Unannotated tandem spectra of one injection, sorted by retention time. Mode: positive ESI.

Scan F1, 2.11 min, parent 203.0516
83.0268; 6.8
115.0845; 17.4
116.1180; 20.3
125.1685; 7.4
133.1227; 25.6
143.1211; 70.3
158.1850; 83.2
159.1328; 15.8
172.1302; 78.0
185.0088; 100.0

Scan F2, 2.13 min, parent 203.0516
70.0410; 7.7
82.8936; 13.4
116.1040; 32.9
130.1603; 17.8
133.1523; 41.1
143.1219; 100.0
159.1896; 14.5
160.0215; 6.4
175.0335; 23.4
185.1247; 57.2

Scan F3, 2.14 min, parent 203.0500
116.1282; 40.0
126.0515; 12.3
128.0454; 9.6
133.0682; 27.6
143.0795; 76.5
158.1257; 76.1
159.0748; 13.9
172.1495; 100.0
175.0797; 36.8
185.1729; 80.4

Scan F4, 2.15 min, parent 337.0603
175.0838; 22.6
203.0886; 100.0
204.0285; 69.2
217.1104; 66.7
221.0904; 12.0
233.1241; 21.5
247.1294; 89.5
279.1285; 64.4
291.1167; 14.4
293.1594; 11.0

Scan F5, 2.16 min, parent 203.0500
113.1086; 22.6
114.1444; 26.2
115.1362; 27.9
125.1482; 38.1
143.0926; 74.9
158.1990; 100.0
160.1753; 24.3
172.1119; 73.7
174.7988; 28.6
185.2083; 91.0

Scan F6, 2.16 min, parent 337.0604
175.1342; 24.3
203.1416; 100.0
204.0493; 73.4
217.1349; 67.3
221.1339; 13.0
233.1111; 20.6
247.1371; 92.4
279.1584; 59.6
291.1416; 12.9
293.1841; 11.4

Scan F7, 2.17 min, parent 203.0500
100.0499; 40.7
112.8493; 5.8
125.1247; 24.9
126.1305; 7.8
143.0972; 63.6
158.0886; 46.6
172.1035; 100.0
175.1862; 7.5
185.1161; 53.5
188.0886; 9.2

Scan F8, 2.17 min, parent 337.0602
175.0693; 23.0
203.0717; 100.0
204.0159; 74.2
217.0733; 66.9
221.0743; 11.4
233.0805; 18.3
247.0941; 94.2
279.1310; 60.8
291.1012; 12.5
293.1213; 11.4

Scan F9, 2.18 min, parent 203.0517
88.1223; 47.1
100.1312; 32.0
115.1562; 10.9
133.1503; 24.7
143.0665; 43.8
147.1488; 12.8
158.1472; 41.8
172.2152; 100.0
185.1593; 73.3
186.2023; 16.8

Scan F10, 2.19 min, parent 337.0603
175.0811; 24.3
203.0887; 100.0
204.0194; 73.1
217.0777; 62.5
221.0723; 10.6
233.0862; 19.5
247.1389; 89.9
279.1323; 63.2
291.1262; 12.7
293.1404; 12.0

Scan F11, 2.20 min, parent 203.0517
113.0765; 4.0
116.1292; 40.0
126.0637; 16.2
133.1722; 38.1
143.1901; 36.5
158.1491; 47.9
172.1154; 100.0
175.1730; 18.6
185.2400; 84.7
186.2193; 4.3

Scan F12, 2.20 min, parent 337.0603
175.1009; 25.1
203.1039; 100.0
204.0164; 73.4
217.1039; 64.8
221.0756; 13.4
233.0767; 18.5
247.0954; 88.4
279.1486; 60.4
291.1344; 11.4
293.1598; 11.3

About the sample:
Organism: Homo sapiens
Mass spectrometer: LTQ Orbitrap Velos (Thermo Scientific)
This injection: material: maternal plasma
Project: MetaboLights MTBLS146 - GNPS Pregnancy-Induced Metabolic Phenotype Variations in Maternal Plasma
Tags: Homo sapiens
Accession: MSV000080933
